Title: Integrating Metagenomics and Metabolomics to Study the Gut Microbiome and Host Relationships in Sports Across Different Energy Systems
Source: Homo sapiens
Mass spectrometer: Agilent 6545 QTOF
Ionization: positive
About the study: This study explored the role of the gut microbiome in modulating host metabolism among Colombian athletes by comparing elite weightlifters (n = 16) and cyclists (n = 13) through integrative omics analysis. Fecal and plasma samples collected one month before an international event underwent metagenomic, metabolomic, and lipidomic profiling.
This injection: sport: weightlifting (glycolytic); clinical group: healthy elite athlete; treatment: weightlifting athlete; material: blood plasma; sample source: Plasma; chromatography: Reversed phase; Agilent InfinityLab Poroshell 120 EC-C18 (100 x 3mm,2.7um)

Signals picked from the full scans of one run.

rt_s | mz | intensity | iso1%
874 | 103.955 | 1.4e3 | -
874 | 794.511 | 1.3e3 | -
875 | 507.272 | 3.5e3 | -
875 | 773.623 | 2.4e3 | -
875 | 594.486 | 1.8e3 | -
875 | 824.622 | 1.6e3 | -
875 | 946.468 | 1.6e3 | -
875 | 122.054 | 1.3e3 | -
875 | 804.666 | 1.2e3 | -
876 | 177.112 | 2.2e3 | -
876 | 391.357 | 2.0e3 | -
876 | 512.415 | 1.7e3 | -
876 | 319.299 | 1.5e3 | -
876 | 898.465 | 1.3e3 | -
876 | 897.458 | 1.3e3 | -
876 | 886.537 | 1.3e3 | -
877 | 336.327 | 6.8e3 | 31
877 | 746.569 | 4.5e3 | -
877 | 797.452 | 4.0e3 | -
877 | 390.314 | 3.2e3 | 41
877 | 577.408 | 2.6e3 | -
877 | 821.587 | 2.2e3 | -
877 | 355.070 | 2.1e3 | -
877 | 505.348 | 1.7e3 | -
877 | 633.470 | 1.6e3 | -
877 | 417.338 | 1.5e3 | -
878 | 628.464 | 8.3e3 | 39
878 | 521.384 | 3.6e3 | -
878 | 537.415 | 3.5e3 | -
878 | 920.455 | 2.3e3 | -
878 | 236.238 | 1.7e3 | -
878 | 748.598 | 1.7e3 | -
878 | 800.576 | 1.4e3 | -
878 | 755.602 | 1.4e3 | -
878 | 772.671 | 1.3e3 | -
879 | 820.620 | 4.5e3 | -
879 | 862.506 | 2.4e3 | -
879 | 684.563 | 2.2e3 | -
879 | 501.393 | 1.9e3 | -
879 | 494.391 | 1.7e3 | -
879 | 399.251 | 1.5e3 | -
879 | 866.509 | 1.4e3 | -
879 | 705.525 | 1.3e3 | -
879 | 560.403 | 1.3e3 | -
879 | 363.311 | 1.2e3 | -
880 | 531.366 | 4.7e3 | -
880 | 161.097 | 3.6e3 | -
880 | 930.494 | 3.1e3 | -
880 | 890.506 | 1.4e3 | -
880 | 149.133 | 1.4e3 | -
880 | 826.573 | 1.2e3 | -
881 | 310.311 | 9.3e3 | -
881 | 429.374 | 4.6e3 | -
881 | 861.504 | 1.7e3 | -
881 | 885.496 | 1.7e3 | -
881 | 865.530 | 1.2e3 | -
882 | 491.373 | 4.0e3 | 37
882 | 798.455 | 2.4e3 | -
882 | 499.374 | 2.2e3 | -
882 | 717.557 | 1.5e3 | -
883 | 329.248 | 6.9e3 | -
883 | 772.618 | 5.3e3 | -
883 | 823.540 | 3.3e3 | -
883 | 713.501 | 3.1e3 | -
883 | 788.349 | 2.4e3 | -
883 | 98.972 | 2.0e3 | -
883 | 800.668 | 1.6e3 | -
883 | 856.634 | 1.6e3 | -
883 | 880.528 | 1.2e3 | -
884 | 798.543 | 6.2e3 | -
884 | 619.484 | 4.0e3 | 52
884 | 730.588 | 2.2e3 | -
884 | 778.577 | 2.0e3 | -
884 | 774.653 | 1.9e3 | -
884 | 726.545 | 1.8e3 | -
884 | 87.936 | 1.8e3 | -
884 | 815.574 | 1.8e3 | -
884 | 420.319 | 1.5e3 | -
884 | 848.592 | 1.3e3 | -
884 | 840.634 | 1.2e3 | -
885 | 781.618 | 4.8e3 | -
885 | 80.940 | 2.5e3 | -
885 | 816.630 | 2.2e3 | -
885 | 402.358 | 1.9e3 | -
885 | 748.613 | 1.9e3 | -
885 | 800.542 | 1.8e3 | -
885 | 764.603 | 1.7e3 | -
886 | 798.626 | 3.5e3 | -
886 | 271.320 | 1.9e3 | -
886 | 719.538 | 1.7e3 | -
886 | 849.634 | 1.4e3 | -
886 | 802.666 | 1.2e3 | -
887 | 540.412 | 9.2e3 | 38
887 | 510.453 | 4.2e3 | -
887 | 503.409 | 3.0e3 | -
887 | 932.506 | 2.8e3 | -
887 | 493.351 | 2.0e3 | -
887 | 799.659 | 1.9e3 | -
887 | 863.508 | 1.5e3 | -
887 | 825.617 | 1.4e3 | -
888 | 310.311 | 8.7e3 | 30
888 | 465.217 | 4.3e3 | -
888 | 640.537 | 3.0e3 | -
888 | 822.597 | 2.9e3 | -
888 | 378.299 | 2.8e3 | -
888 | 62.929 | 2.4e3 | -
888 | 184.088 | 2.2e3 | -
888 | 338.377 | 2.1e3 | -
888 | 403.360 | 1.8e3 | -
888 | 505.350 | 1.4e3 | -
888 | 468.389 | 1.3e3 | -
889 | 746.570 | 4.3e3 | -
889 | 872.549 | 2.0e3 | -
889 | 399.248 | 1.9e3 | -
889 | 83.086 | 1.9e3 | -
889 | 678.507 | 1.6e3 | -
889 | 102.092 | 1.5e3 | -
889 | 887.516 | 1.3e3 | -
890 | 379.228 | 7.6e3 | 28
890 | 71.086 | 2.4e3 | -
890 | 57.070 | 2.3e3 | -
890 | 848.641 | 2.1e3 | -
890 | 461.324 | 2.1e3 | -
890 | 850.273 | 1.7e3 | -
890 | 506.360 | 1.5e3 | -
891 | 773.617 | 3.2e3 | -
891 | 499.378 | 2.1e3 | -
891 | 754.614 | 1.9e3 | -
891 | 764.519 | 1.8e3 | -
891 | 864.490 | 1.5e3 | -
892 | 281.248 | 6.5e3 | -
892 | 232.076 | 4.1e3 | -
892 | 910.513 | 2.7e3 | -
892 | 299.258 | 2.1e3 | -
892 | 105.034 | 2.0e3 | -
892 | 304.319 | 1.7e3 | -
892 | 794.515 | 1.5e3 | -
892 | 230.248 | 1.3e3 | -
892 | 878.473 | 1.2e3 | -
892 | 748.589 | 1.2e3 | -
893 | 535.398 | 7.8e3 | 35
893 | 250.087 | 6.8e3 | -
893 | 820.586 | 4.5e3 | -
893 | 521.384 | 2.1e3 | -
893 | 721.595 | 1.7e3 | -
893 | 948.502 | 1.3e3 | -
893 | 429.088 | 1.3e3 | -
894 | 119.086 | 4.4e3 | -
894 | 574.385 | 4.1e3 | 45
894 | 789.658 | 2.2e3 | -
894 | 886.505 | 1.9e3 | -
894 | 921.460 | 1.8e3 | -
894 | 751.543 | 1.5e3 | -
894 | 470.421 | 1.5e3 | -
894 | 121.040 | 1.4e3 | -
895 | 536.468 | 4.7e3 | -
895 | 414.431 | 4.5e3 | -
895 | 596.510 | 4.0e3 | -
895 | 445.369 | 1.8e3 | -
895 | 212.238 | 1.6e3 | -
895 | 1002.286 | 1.6e3 | -
895 | 727.547 | 1.5e3 | -
895 | 854.459 | 1.4e3 | -
896 | 473.363 | 3.5e3 | -
896 | 931.498 | 2.2e3 | -
896 | 720.554 | 2.1e3 | -
896 | 728.557 | 2.1e3 | -
896 | 776.608 | 1.8e3 | -
896 | 700.529 | 1.7e3 | -
896 | 628.463 | 1.6e3 | -
896 | 823.605 | 1.4e3 | -
897 | 305.248 | 8.8e3 | -
897 | 747.572 | 2.8e3 | -
897 | 407.335 | 2.6e3 | -
897 | 376.321 | 2.3e3 | -
897 | 481.351 | 2.3e3 | -
897 | 748.583 | 2.2e3 | -
897 | 789.561 | 2.1e3 | -
897 | 779.590 | 1.9e3 | -
897 | 673.531 | 1.7e3 | -
897 | 948.476 | 1.6e3 | -
897 | 853.557 | 1.3e3 | -
897 | 520.437 | 1.3e3 | -
898 | 513.357 | 2.7e3 | -
898 | 753.562 | 2.5e3 | -
898 | 560.401 | 1.2e3 | -
898 | 629.441 | 1.1e3 | -
899 | 774.565 | 6.0e3 | 63
899 | 114.092 | 2.1e3 | -
899 | 733.658 | 1.9e3 | -
899 | 898.464 | 1.7e3 | -
899 | 864.510 | 1.5e3 | -
900 | 797.589 | 4.7e3 | -
900 | 597.511 | 2.2e3 | -
900 | 933.511 | 1.9e3 | -
900 | 455.374 | 1.9e3 | -
900 | 858.496 | 1.8e3 | -
900 | 912.522 | 1.7e3 | -
900 | 824.647 | 1.7e3 | -
900 | 885.500 | 1.4e3 | -
901 | 828.684 | 3.2e3 | -
901 | 800.669 | 2.1e3 | -
901 | 862.504 | 2.0e3 | -
901 | 934.518 | 1.9e3 | -
901 | 503.374 | 1.4e3 | -
902 | 645.498 | 6.1e3 | 37
902 | 672.527 | 3.4e3 | -
902 | 734.614 | 3.4e3 | -
902 | 270.280 | 2.5e3 | -
903 | 501.394 | 2.7e3 | -
903 | 888.521 | 2.0e3 | -
904 | 493.389 | 4.4e3 | -
904 | 69.070 | 3.5e3 | -
904 | 507.273 | 3.3e3 | -
904 | 620.496 | 2.4e3 | -
904 | 599.464 | 2.2e3 | -
904 | 600.471 | 2.1e3 | -
904 | 492.375 | 1.9e3 | -
904 | 848.638 | 1.9e3 | -
904 | 298.380 | 1.3e3 | -
905 | 123.117 | 9.2e3 | -
905 | 83.086 | 7.1e3 | -
905 | 137.133 | 6.3e3 | -
905 | 97.101 | 5.8e3 | -
905 | 406.330 | 5.8e3 | -
905 | 71.086 | 5.5e3 | -
905 | 221.227 | 5.2e3 | -
905 | 81.070 | 5.1e3 | -
905 | 475.339 | 5.0e3 | -
905 | 85.101 | 4.9e3 | -
905 | 541.386 | 3.8e3 | -
905 | 485.326 | 3.7e3 | -
905 | 707.505 | 3.6e3 | -
905 | 487.340 | 3.6e3 | -
905 | 485.384 | 3.6e3 | -
905 | 517.388 | 3.4e3 | -
905 | 557.382 | 2.6e3 | -
905 | 129.018 | 2.4e3 | -
905 | 686.574 | 2.4e3 | -
905 | 363.311 | 2.1e3 | -
905 | 629.504 | 1.9e3 | -
905 | 591.460 | 1.8e3 | -
905 | 589.447 | 1.8e3 | -
905 | 575.392 | 1.7e3 | -
905 | 553.486 | 1.6e3 | -
905 | 631.456 | 1.5e3 | -
906 | 515.372 | 4.9e3 | -
906 | 559.398 | 4.8e3 | 35
906 | 467.374 | 4.4e3 | -
906 | 441.299 | 4.1e3 | -
906 | 111.117 | 3.8e3 | -
906 | 533.383 | 3.8e3 | -
906 | 477.356 | 3.8e3 | -
906 | 577.483 | 2.9e3 | -
906 | 475.377 | 2.9e3 | -
906 | 337.311 | 2.8e3 | -
906 | 419.353 | 2.6e3 | -
906 | 578.418 | 2.5e3 | -
906 | 633.471 | 2.5e3 | -
906 | 277.217 | 2.3e3 | -
906 | 477.393 | 1.9e3 | -
906 | 579.422 | 1.8e3 | -
907 | 489.356 | 7.4e3 | 30
907 | 473.325 | 4.6e3 | -
907 | 415.321 | 4.3e3 | -
907 | 337.330 | 3.0e3 | -
907 | 543.402 | 3.0e3 | -
907 | 541.450 | 2.2e3 | -
907 | 425.364 | 2.1e3 | -
907 | 563.427 | 2.1e3 | -
907 | 149.059 | 1.7e3 | -
908 | 263.238 | 8.5e3 | -
908 | 339.163 | 8.3e3 | -
908 | 833.649 | 7.6e3 | -
908 | 449.363 | 7.2e3 | 31
908 | 619.492 | 6.0e3 | -
908 | 245.227 | 4.9e3 | -
908 | 814.572 | 4.6e3 | 74
908 | 706.538 | 3.6e3 | -
908 | 789.561 | 3.5e3 | -
908 | 799.564 | 3.2e3 | 69
908 | 816.637 | 3.0e3 | -
908 | 713.499 | 2.7e3 | -
908 | 779.601 | 2.7e3 | -
908 | 635.481 | 2.7e3 | -
908 | 431.352 | 2.5e3 | -
908 | 844.576 | 2.5e3 | -
908 | 844.618 | 2.4e3 | -
908 | 859.601 | 2.3e3 | -
908 | 559.473 | 2.3e3 | -
908 | 730.586 | 2.2e3 | -
908 | 842.597 | 2.2e3 | -
908 | 149.046 | 2.2e3 | -
908 | 793.647 | 1.9e3 | -
908 | 825.620 | 1.8e3 | -
908 | 772.525 | 1.8e3 | -
908 | 593.477 | 1.5e3 | -
909 | 764.559 | 9.4e3 | 56
909 | 846.537 | 7.2e3 | 42
909 | 754.577 | 7.2e3 | 56
909 | 753.586 | 6.5e3 | -
909 | 805.615 | 6.4e3 | -
909 | 798.600 | 6.2e3 | -
909 | 519.405 | 5.6e3 | 31
909 | 337.201 | 5.6e3 | -
909 | 463.340 | 5.0e3 | 46
909 | 798.630 | 4.6e3 | -
909 | 584.474 | 4.6e3 | -
909 | 802.538 | 4.0e3 | 68
909 | 147.081 | 3.9e3 | -
909 | 821.621 | 3.8e3 | -
909 | 836.664 | 3.6e3 | -
909 | 770.511 | 3.6e3 | -
909 | 821.586 | 3.5e3 | -
909 | 719.577 | 3.4e3 | -
909 | 852.556 | 2.8e3 | -
909 | 829.685 | 2.8e3 | -
909 | 802.572 | 2.7e3 | -
909 | 537.414 | 2.7e3 | -
909 | 872.555 | 2.5e3 | -
909 | 475.301 | 2.2e3 | -
909 | 271.319 | 2.0e3 | -
909 | 824.648 | 2.0e3 | -
909 | 77.039 | 2.0e3 | -
909 | 776.521 | 1.9e3 | -
909 | 805.674 | 1.8e3 | -
909 | 749.587 | 1.6e3 | -
910 | 746.571 | 4.9e3 | -
910 | 575.467 | 4.7e3 | -
910 | 347.280 | 4.2e3 | -
910 | 707.540 | 2.7e3 | -
910 | 726.627 | 2.7e3 | -
910 | 776.569 | 2.5e3 | -
910 | 826.557 | 2.4e3 | -
910 | 420.320 | 1.9e3 | -
910 | 664.460 | 1.9e3 | -
910 | 776.606 | 1.8e3 | -
910 | 496.385 | 1.7e3 | -
911 | 772.618 | 7.6e3 | -
911 | 552.484 | 3.4e3 | -
911 | 171.138 | 3.0e3 | -
911 | 195.123 | 2.7e3 | -
911 | 823.602 | 2.1e3 | -
911 | 931.495 | 1.5e3 | -
912 | 354.337 | 5.0e3 | -
912 | 319.299 | 3.9e3 | -
912 | 799.632 | 2.7e3 | -
912 | 910.512 | 2.1e3 | -
912 | 755.602 | 2.0e3 | -
913 | 716.557 | 5.8e3 | -
913 | 508.458 | 3.5e3 | -
913 | 944.455 | 1.6e3 | -
913 | 399.251 | 1.6e3 | -
914 | 928.479 | 4.6e3 | -
915 | 718.578 | 5.0e3 | -
915 | 464.432 | 2.7e3 | -
915 | 705.528 | 2.5e3 | -
915 | 615.460 | 2.4e3 | 61
915 | 933.512 | 2.1e3 | -
915 | 920.466 | 1.9e3 | -
915 | 721.589 | 1.8e3 | -
915 | 129.018 | 1.8e3 | -
915 | 838.682 | 1.5e3 | -
916 | 672.529 | 5.5e3 | -
916 | 717.589 | 5.3e3 | -
916 | 767.536 | 2.8e3 | -
916 | 224.128 | 2.1e3 | -
916 | 447.405 | 2.1e3 | -
916 | 139.111 | 1.8e3 | -
916 | 913.530 | 1.6e3 | -
917 | 733.610 | 6.2e3 | -
917 | 775.570 | 3.6e3 | -
917 | 773.619 | 3.5e3 | -
917 | 929.482 | 3.3e3 | -
917 | 800.583 | 2.5e3 | -
917 | 884.501 | 2.4e3 | -
917 | 898.466 | 1.9e3 | -
917 | 775.637 | 1.8e3 | -
917 | 779.604 | 1.7e3 | -
917 | 487.340 | 1.6e3 | -
918 | 535.398 | 7.8e3 | 40
918 | 561.414 | 3.7e3 | -
918 | 539.431 | 2.8e3 | -
918 | 403.378 | 2.7e3 | -
918 | 827.487 | 2.3e3 | -
918 | 403.359 | 2.1e3 | -
918 | 857.718 | 1.7e3 | -
918 | 948.487 | 1.5e3 | -
918 | 848.615 | 1.2e3 | -
919 | 628.501 | 5.8e3 | 45
919 | 829.607 | 4.2e3 | -
919 | 774.652 | 2.5e3 | -
919 | 748.602 | 2.3e3 | -
919 | 579.498 | 2.1e3 | -
919 | 299.258 | 2.1e3 | -
919 | 678.504 | 1.8e3 | -
919 | 841.457 | 1.7e3 | -
919 | 735.618 | 1.7e3 | -
919 | 121.028 | 1.7e3 | -
920 | 600.484 | 4.3e3 | -
